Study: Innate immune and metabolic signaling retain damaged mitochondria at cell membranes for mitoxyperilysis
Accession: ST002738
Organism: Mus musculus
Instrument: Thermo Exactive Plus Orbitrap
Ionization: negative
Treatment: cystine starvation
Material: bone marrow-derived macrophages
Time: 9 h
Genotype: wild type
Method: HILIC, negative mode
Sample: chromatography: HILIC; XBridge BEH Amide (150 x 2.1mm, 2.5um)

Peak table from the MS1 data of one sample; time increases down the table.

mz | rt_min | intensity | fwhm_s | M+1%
141.0505 | 19.22 | 8.6e4 | 26 | -
504.0209 | 19.22 | 8.5e4 | 19 | -
138.0198 | 19.22 | 7.8e4 | 19 | -
313.9814 | 19.22 | 4.4e4 | 38 | -
293.1753 | 19.22 | 4.2e4 | 17 | -
318.9744 | 19.22 | 3.7e4 | 21 | -
604.2092 | 19.26 | 7.7e5 | 12 | 17
225.0991 | 19.26 | 5.9e5 | 10 | -
544.1875 | 19.26 | 3.7e5 | 14 | 24
314.9783 | 19.26 | 2.6e5 | 76 | -
425.1301 | 19.26 | 2.3e5 | 19 | -
242.9650 | 19.26 | 1.9e5 | 45 | -
307.1021 | 19.26 | 1.7e5 | 10 | -
263.0122 | 19.26 | 1.7e5 | 48 | -
422.0185 | 19.26 | 1.5e5 | 31 | -
764.0536 | 19.26 | 1.2e5 | 14 | -
233.9784 | 19.26 | 1.0e5 | 19 | -
424.8984 | 19.26 | 8.9e4 | 67 | -
347.0397 | 19.26 | 7.8e4 | 14 | -
179.9760 | 19.26 | 7.5e4 | 19 | -
140.9878 | 19.26 | 5.6e4 | 31 | -
443.1405 | 19.30 | 7.9e5 | 12 | 16
654.0133 | 19.30 | 6.9e5 | 24 | -
154.0275 | 19.30 | 3.5e5 | 38 | -
236.0304 | 19.30 | 2.8e5 | 38 | -
525.1429 | 19.30 | 2.8e5 | 21 | -
383.1196 | 19.30 | 2.6e5 | 19 | -
686.2152 | 19.30 | 2.6e5 | 12 | 30
396.9814 | 19.30 | 2.4e5 | 62 | -
141.0611 | 19.30 | 1.9e5 | 52 | -
547.1242 | 19.30 | 1.7e5 | 10 | -
491.0088 | 19.30 | 1.6e5 | 24 | -
279.4501 | 19.30 | 1.5e5 | 31 | -
465.1224 | 19.30 | 1.4e5 | 12 | -
607.1468 | 19.30 | 1.1e5 | 12 | -
580.1655 | 19.30 | 1.0e5 | 14 | -
768.2190 | 19.30 | 1.0e5 | 12 | -
485.9803 | 19.30 | 8.6e4 | 38 | -
506.9010 | 19.30 | 8.3e4 | 14 | -
347.0589 | 19.30 | 6.1e4 | 17 | -
670.9088 | 19.30 | 5.8e4 | 24 | -
141.2374 | 19.30 | 4.5e4 | 38 | -
572.0093 | 19.34 | 9.9e5 | 31 | 12
736.0173 | 19.34 | 5.2e5 | 24 | 23
818.0212 | 19.34 | 3.4e5 | 26 | 26
442.0169 | 19.34 | 1.9e5 | 43 | -
141.0002 | 19.34 | 1.8e5 | 26 | -
340.0154 | 19.34 | 1.6e5 | 33 | -
236.9711 | 19.34 | 1.5e5 | 14 | -
427.0188 | 19.34 | 1.4e5 | 83 | -
342.8951 | 19.34 | 1.1e5 | 12 | -
386.0209 | 19.34 | 1.0e5 | 12 | -
141.0411 | 19.34 | 9.7e4 | 31 | -
144.0245 | 19.34 | 9.5e4 | 14 | -
477.9871 | 19.34 | 9.2e4 | 31 | -
340.9161 | 19.34 | 8.2e4 | 40 | -
280.1035 | 19.34 | 8.2e4 | 17 | -
316.9788 | 19.34 | 8.1e4 | 10 | -
620.7114 | 19.34 | 7.1e4 | 10 | 94
532.0428 | 19.34 | 6.2e4 | 55 | -
328.1488 | 19.38 | 6.1e5 | 14 | -
287.1470 | 19.38 | 4.5e5 | 12 | -
570.1861 | 19.38 | 3.6e5 | 10 | -
369.1505 | 19.38 | 1.7e5 | 10 | -
160.9621 | 19.38 | 1.2e5 | 50 | -
467.9403 | 19.38 | 1.2e5 | 31 | -
318.0336 | 19.38 | 1.2e5 | 40 | -
574.1585 | 19.38 | 1.2e5 | 12 | -
549.9424 | 19.38 | 1.0e5 | 21 | -
570.6882 | 19.38 | 9.7e4 | 10 | -
229.0116 | 19.38 | 7.1e4 | 12 | -
261.9788 | 19.38 | 6.2e4 | 21 | -
246.1456 | 19.42 | 7.9e5 | 14 | -
410.1518 | 19.42 | 2.9e5 | 14 | -
492.1548 | 19.42 | 1.7e5 | 12 | -
650.7209 | 19.42 | 1.3e5 | 12 | -
385.9376 | 19.42 | 1.2e5 | 36 | -
592.9859 | 19.42 | 7.9e4 | 24 | -
547.9637 | 19.42 | 7.9e4 | 19 | -
141.0641 | 19.42 | 7.3e4 | 24 | -
117.9759 | 19.42 | 7.0e4 | 38 | -
303.9345 | 19.42 | 6.2e4 | 36 | -
510.9823 | 19.42 | 5.8e4 | 33 | -
795.9557 | 19.42 | 5.8e4 | 17 | -
409.0063 | 19.46 | 2.0e5 | 31 | -
465.9614 | 19.46 | 8.3e4 | 24 | -
363.9556 | 19.46 | 8.1e4 | 38 | -
406.9980 | 19.46 | 6.7e4 | 24 | -
422.9195 | 19.46 | 6.7e4 | 41 | -
366.9649 | 19.46 | 6.3e4 | 43 | -
319.5662 | 19.50 | 1.1e6 | 10 | 20
141.0357 | 19.50 | 2.1e5 | 26 | -
303.0127 | 19.50 | 1.1e5 | 38 | -
284.9615 | 19.50 | 7.3e4 | 33 | -
320.9133 | 19.50 | 4.2e4 | 14 | -
448.0039 | 19.54 | 1.2e5 | 26 | -
301.9553 | 19.54 | 1.2e5 | 50 | -
383.9584 | 19.54 | 1.1e5 | 31 | -
631.9478 | 19.54 | 1.1e5 | 21 | -
201.0201 | 19.54 | 8.6e4 | 59 | -
